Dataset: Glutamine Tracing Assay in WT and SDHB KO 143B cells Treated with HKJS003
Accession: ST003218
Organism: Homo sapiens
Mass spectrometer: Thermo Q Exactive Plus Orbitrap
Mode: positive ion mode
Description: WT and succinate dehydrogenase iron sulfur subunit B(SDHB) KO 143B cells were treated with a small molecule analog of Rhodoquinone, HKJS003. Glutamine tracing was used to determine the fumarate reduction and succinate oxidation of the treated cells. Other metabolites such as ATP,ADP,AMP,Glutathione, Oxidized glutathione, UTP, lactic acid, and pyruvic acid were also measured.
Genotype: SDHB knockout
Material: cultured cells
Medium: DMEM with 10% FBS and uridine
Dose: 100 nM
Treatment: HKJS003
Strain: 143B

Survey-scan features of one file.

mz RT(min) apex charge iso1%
128.144 0.10 1.6e5 - -
126.128 0.10 1.1e5 - -
112.112 0.12 7.2e4 - -
105.045 0.17 8.7e4 - -
90.092 0.22 4.1e5 - -
90.092 0.34 4.3e5 - -
111.092 0.34 2.4e5 - -
114.067 0.37 3.9e5 - -
132.102 0.37 2.7e5 - -
105.045 0.39 9.0e4 - -
130.154 0.39 8.6e4 - -
91.055 0.49 6.6e4 - -
143.118 0.49 2.7e4 - -
83.061 0.51 4.9e5 - -
105.045 0.51 7.9e4 - -
114.067 0.56 3.8e5 - -
136.062 0.56 2.8e5 1 9
163.076 0.56 2.7e4 - -
130.154 0.66 1.2e5 - -
100.113 0.68 3.2e5 - -
222.112 0.71 3.5e4 - -
132.102 0.73 2.6e5 - -
91.055 0.73 6.8e4 - -
95.061 0.76 3.0e5 - -
105.045 0.78 8.4e4 - -
143.040 0.78 2.7e4 - -
83.061 0.85 5.0e5 - -
90.092 0.85 3.8e5 - -
74.095 0.85 3.7e4 - -
130.139 0.85 2.9e4 - -
130.170 0.88 4.7e4 - -
130.149 0.88 4.3e4 - -
223.169 0.88 2.7e4 - -
136.062 0.90 3.0e5 - -
91.055 0.90 8.0e4 - -
118.091 0.90 3.7e4 - -
130.172 0.90 3.6e4 - -
114.067 0.93 4.3e5 - -
130.155 0.93 1.6e5 - -
167.154 0.93 1.6e5 - -
118.083 0.93 5.2e4 - -
102.092 0.95 2.2e5 - -
131.165 0.95 7.8e4 - -
168.123 0.95 2.7e4 - -
75.100 0.98 2.7e5 - -
130.146 0.98 3.2e4 - -
188.129 0.98 2.8e4 - -
130.207 0.98 2.8e4 - -
130.154 1.00 1.6e5 - -
130.163 1.00 1.4e5 - -
95.061 1.03 3.0e5 1 9
91.055 1.03 6.3e4 - -
118.091 1.05 4.0e4 - -
130.164 1.07 1.5e5 - -
114.067 1.10 4.3e5 - -
86.097 1.10 3.0e5 - -
131.156 1.10 9.5e4 - -
132.166 1.10 8.4e4 - -
235.080 1.10 2.7e4 - -
83.061 1.12 4.7e5 - -
132.102 1.15 2.7e5 - -
373.121 1.15 3.1e4 - -
760.220 1.15 2.8e4 - -
130.144 1.17 3.2e4 - -
130.167 1.20 5.3e4 - -
83.061 1.22 4.7e5 - -
144.102 1.22 2.8e4 - -
114.067 1.27 4.5e5 - -
167.118 1.27 3.1e4 - -
154.990 1.29 2.5e5 - -
102.092 1.29 2.0e5 - -
790.588 1.29 2.6e4 - -
510.358 1.32 2.7e4 - -
125.038 1.34 2.7e4 - -
95.061 1.39 2.9e5 - -
107.967 1.39 9.6e4 - -
123.941 1.39 2.7e4 - -
83.061 1.42 4.9e5 - -
136.062 1.42 3.2e5 - -
132.102 1.42 2.6e5 - -
91.055 1.42 8.9e4 - -
117.139 1.44 2.7e4 - -
130.155 1.46 1.0e5 - -
130.165 1.46 8.3e4 - -
208.133 1.49 2.9e4 - -
343.132 1.49 2.8e4 - -
95.061 1.54 3.1e5 - -
118.082 1.54 4.1e4 - -
114.067 1.56 4.3e5 - -
90.092 1.59 4.4e5 - -
206.154 1.59 1.1e5 1 19
142.098 1.59 3.0e4 - -
91.055 1.61 9.9e4 - -
136.062 1.64 2.8e5 - -
105.045 1.64 8.4e4 - -
118.083 1.64 3.8e4 - -
334.303 1.64 2.8e4 - -
153.091 1.64 2.6e4 - -
237.196 1.68 2.4e5 1 18
129.068 1.68 3.3e4 - -
168.113 1.68 3.3e4 - -
222.112 1.68 3.2e4 - -
139.018 1.68 2.6e4 - -
94.046 1.71 3.7e4 - -
97.040 1.71 3.2e4 - -
306.300 1.71 2.9e4 - -
319.055 1.71 2.6e4 - -
74.099 1.73 4.0e4 - -
115.070 1.73 3.1e4 - -
184.181 1.73 2.9e4 - -
118.082 1.76 4.2e4 - -
74.095 1.76 3.7e4 - -
106.087 1.76 2.7e4 - -
168.138 1.78 3.2e4 - -
473.305 1.81 3.1e4 - -
821.533 1.86 1.2e5 - -
843.515 1.86 8.9e4 - -
341.305 1.86 7.3e4 - -
520.356 1.88 5.2e5 1 29
792.576 1.88 3.9e5 1 40
313.274 1.88 3.7e5 1 18
311.258 1.88 3.2e5 1 17
337.274 1.88 2.8e5 1 19
812.544 1.88 2.6e5 1 40
884.544 1.88 2.4e5 1 79
866.591 1.88 2.1e5 - -
814.561 1.88 1.7e5 1 46
387.290 1.88 1.6e5 - -
361.274 1.88 1.6e5 - -
764.545 1.88 1.4e5 - -
363.290 1.88 1.1e5 - -
810.528 1.88 1.0e5 1 82
864.573 1.88 9.5e4 - -
325.274 1.88 8.3e4 - -
860.543 1.88 7.3e4 - -
816.575 1.88 7.0e4 - -
285.243 1.88 6.6e4 - -
862.559 1.88 5.0e4 - -
389.305 1.88 5.0e4 - -
232.191 1.88 4.8e4 - -
532.412 1.88 3.4e4 - -
788.545 1.90 3.7e5 1 49
790.566 1.90 3.3e5 1 57
577.520 1.90 3.0e5 1 42
836.545 1.90 2.5e5 1 72
492.324 1.90 2.4e5 1 27
775.548 1.90 1.5e5 - -
887.563 1.90 1.5e5 1 72
475.297 1.90 1.4e5 - -
599.504 1.90 1.1e5 - -
488.356 1.90 1.0e5 - -
537.525 1.90 9.8e4 - -
420.293 1.90 9.1e4 - -
489.359 1.90 6.9e4 - -
627.535 1.93 5.6e5 1 42
904.590 1.93 5.5e5 1 50
708.512 1.93 5.2e5 1 43
625.519 1.93 3.9e5 1 45
902.575 1.93 3.5e5 1 60
762.530 1.93 2.9e5 1 55
603.535 1.93 2.3e5 1 37
776.555 1.93 1.9e5 1 50
84.508 1.93 1.7e5 - -
774.542 1.93 1.6e5 - -
532.440 1.93 1.5e5 - -
364.342 1.93 1.5e5 - -
460.294 1.93 1.4e5 - -
488.326 1.93 1.3e5 - -
575.504 1.93 1.1e5 - -
605.552 1.93 1.1e5 - -
760.513 1.93 1.1e5 1 50
876.560 1.93 1.0e5 - -
416.268 1.93 9.0e4 - -
766.538 1.95 5.8e5 1 51
750.543 1.95 5.1e5 1 43
768.553 1.95 5.0e5 1 55
748.527 1.95 4.7e5 1 55
752.558 1.95 2.9e5 1 57
880.586 1.95 2.6e5 1 50
716.523 1.95 2.5e5 1 39
722.511 1.95 1.6e5 1 44
882.601 1.95 1.6e5 1 47
84.620 1.95 1.5e5 - -
538.520 1.95 1.5e5 - -
87.511 1.95 1.5e5 - -
628.195 1.95 1.5e5 1 47
536.505 1.95 8.7e4 - -
852.557 1.95 8.2e4 - -
429.373 1.95 7.8e4 - -
601.520 1.95 7.5e4 - -
532.352 1.95 6.6e4 - -
856.584 1.98 5.0e5 1 52
804.554 1.98 5.0e5 1 49
854.569 1.98 4.3e5 1 65
190.050 1.98 4.1e5 - -
279.159 1.98 4.1e5 - -
858.598 1.98 2.8e5 1 53
794.569 1.98 2.8e5 1 43
792.554 1.98 2.6e5 1 44
860.616 1.98 2.3e5 - -
740.523 1.98 2.1e5 - -
84.396 1.98 2.1e5 - -
742.538 1.98 1.8e5 1 65
167.034 1.98 1.8e5 - -
878.571 1.98 1.5e5 1 48
554.176 1.98 1.3e5 - -
778.575 1.98 1.3e5 - -
330.246 1.98 1.2e5 - -
113.133 1.98 1.2e5 - -
420.332 1.98 1.2e5 - -
828.554 1.98 1.1e5 - -
121.029 1.98 9.7e4 - -
884.614 1.98 9.2e4 - -
71.086 1.98 7.9e4 - -
89.842 2.00 2.0e5 - -
226.180 2.00 1.6e5 - -
371.101 2.00 1.4e5 - -
704.558 2.00 1.3e5 - -
510.437 2.00 1.2e5 - -
642.516 2.00 1.1e5 - -
89.618 2.00 1.0e5 - -
92.509 2.00 1.0e5 - -
702.540 2.00 9.7e4 - -
89.954 2.00 9.7e4 - -
816.590 2.00 8.5e4 - -
88.065 2.00 7.6e4 - -
693.528 2.00 7.3e4 - -
378.358 2.00 6.5e4 - -
87.623 2.00 6.1e4 - -
754.538 2.02 4.6e5 1 45
82.956 2.02 2.4e5 - -
399.250 2.02 2.3e5 - -
628.499 2.02 2.0e5 1 40
452.395 2.02 2.0e5 - -
338.342 2.02 2.0e5 - -
512.416 2.02 1.7e5 - -
798.597 2.02 1.7e5 - -
554.463 2.02 1.6e5 - -
86.952 2.02 1.5e5 - -
780.589 2.02 1.5e5 1 62
209.154 2.02 1.1e5 - -
87.287 2.02 1.0e5 - -
702.507 2.02 1.0e5 - -
407.279 2.02 9.9e4 - -
223.064 2.02 9.6e4 - -
864.645 2.02 8.6e4 - -
658.511 2.02 8.5e4 - -
822.599 2.02 8.0e4 - -
752.521 2.02 8.0e4 - -
463.131 2.02 7.0e4 - -
662.512 2.02 6.4e4 - -
84.285 2.05 6.1e5 - -
690.542 2.05 6.0e5 1 37
742.577 2.05 5.9e5 1 46
822.636 2.05 5.0e5 1 46
408.368 2.05 3.0e5 - -
778.538 2.05 3.0e5 1 60
584.473 2.05 2.7e5 1 41
496.421 2.05 2.6e5 - -
710.550 2.05 2.6e5 1 40
81.506 2.05 2.6e5 - -
540.447 2.05 2.5e5 - -
87.176 2.05 2.4e5 - -
770.568 2.05 2.3e5 1 59
391.341 2.05 2.2e5 - -
796.583 2.05 1.9e5 1 55
728.523 2.05 1.9e5 1 55
421.317 2.05 1.8e5 - -
380.337 2.05 1.7e5 - -
424.363 2.05 1.7e5 - -
672.525 2.05 1.7e5 - -
468.390 2.05 1.7e5 - -
85.399 2.05 1.6e5 - -
862.631 2.05 1.6e5 1 60
466.410 2.05 1.6e5 - -
598.489 2.05 1.5e5 - -
81.393 2.05 1.4e5 - -
600.468 2.05 1.4e5 - -
84.284 2.05 1.4e5 - -
369.351 2.05 1.3e5 - -
686.539 2.05 1.3e5 - -
319.284 2.05 1.3e5 - -
88.289 2.05 1.1e5 - -
113.060 2.05 1.1e5 - -
352.321 2.05 1.1e5 - -
423.289 2.05 1.1e5 - -
688.525 2.05 1.1e5 - -
861.620 2.05 1.0e5 - -
436.400 2.05 1.0e5 - -
78.504 2.05 1.0e5 - -
644.495 2.05 9.9e4 - -
90.066 2.05 9.8e4 - -
81.171 2.05 9.7e4 - -
422.384 2.05 9.2e4 - -
690.508 2.05 8.5e4 - -
244.191 2.05 8.2e4 - -
363.310 2.05 8.1e4 - -
818.569 2.05 7.9e4 - -
377.326 2.05 7.6e4 - -
817.593 2.05 7.6e4 - -
81.617 2.05 7.2e4 - -
85.622 2.05 6.5e4 - -
88.513 2.05 5.9e4 - -
449.349 2.05 5.6e4 - -
740.583 2.07 4.4e5 1 31
84.621 2.07 4.0e5 - -
87.511 2.07 3.2e5 - -
372.243 2.07 3.1e5 - -
800.616 2.07 2.9e5 1 46
84.397 2.07 2.5e5 - -
720.552 2.07 2.5e5 1 55
79.841 2.07 2.3e5 - -
336.311 2.07 1.9e5 - -
453.300 2.07 1.9e5 - -
483.311 2.07 1.9e5 - -
776.581 2.07 1.8e5 - -
308.280 2.07 1.7e5 - -
692.523 2.07 1.5e5 - -
291.253 2.07 1.5e5 - -
556.442 2.07 1.5e5 - -
82.732 2.07 1.4e5 - -
465.300 2.07 1.4e5 - -
714.565 2.07 1.1e5 - -
754.573 2.07 1.0e5 - -
676.455 2.07 8.8e4 - -
530.288 2.07 7.9e4 - -
78.280 2.07 7.7e4 - -
471.311 2.07 7.6e4 - -
754.632 2.07 7.2e4 - -
85.842 2.07 7.0e4 - -
790.618 2.10 4.3e5 1 40
246.152 2.10 2.9e5 - -
390.254 2.10 2.8e5 1 34
171.138 2.10 2.7e5 - -
387.180 2.10 2.3e5 - -
664.528 2.10 1.8e5 1 46
301.216 2.10 1.5e5 - -
277.201 2.10 1.5e5 - -
432.238 2.10 1.3e5 - -
79.953 2.10 8.8e4 - -
82.952 2.10 7.8e4 - -
636.496 2.10 7.6e4 - -
682.521 2.10 6.4e4 - -
82.843 2.10 6.2e4 - -
767.608 2.12 3.2e5 - -
313.216 2.12 2.5e5 - -
325.216 2.12 2.2e5 - -
345.275 2.12 1.8e5 - -
722.594 2.12 1.7e5 - -
87.398 2.12 1.5e5 - -
91.055 2.12 1.3e5 - -
294.228 2.12 1.2e5 - -
98.985 2.12 1.2e5 - -
83.067 2.12 1.1e5 - -
404.207 2.12 1.1e5 - -
378.264 2.12 1.0e5 - -
140.011 2.12 9.2e4 - -
191.143 2.12 7.6e4 - -
361.237 2.14 6.2e5 1 24
373.237 2.14 5.9e5 1 22
684.203 2.14 3.9e5 1 66
367.132 2.14 3.4e5 - -
355.227 2.14 2.2e5 - -
243.183 2.14 1.7e5 - -
436.306 2.14 1.5e5 - -
406.295 2.14 1.3e5 - -
84.732 2.14 1.3e5 - -
125.000 2.14 1.2e5 - -
316.321 2.14 1.1e5 - -
752.625 2.14 1.1e5 - -
799.603 2.14 9.1e4 - -
286.274 2.14 7.8e4 - -
673.529 2.14 7.6e4 - -
513.321 2.14 6.6e4 - -
105.070 2.14 6.1e4 - -
675.544 2.17 5.5e5 1 36
814.632 2.17 5.1e5 1 53
550.351 2.17 3.3e5 1 35
82.956 2.17 2.6e5 - -
228.196 2.17 2.1e5 - -
424.306 2.17 1.9e5 - -
572.335 2.17 1.7e5 - -
524.299 2.17 1.6e5 - -
183.078 2.17 1.3e5 - -
403.248 2.17 1.2e5 - -
526.314 2.17 1.1e5 - -
729.590 2.17 1.1e5 - -
634.481 2.17 9.4e4 - -
650.439 2.17 8.8e4 - -
385.237 2.17 8.6e4 - -
731.576 2.17 8.0e4 - -
793.623 2.17 7.7e4 - -
606.450 2.17 7.7e4 - -
85.846 2.17 7.6e4 - -
848.651 2.17 6.9e4 - -
721.592 2.19 3.6e5 - -
689.559 2.19 2.8e5 - -
482.325 2.19 1.9e5 - -
391.247 2.19 1.7e5 - -
78.175 2.19 1.6e5 - -
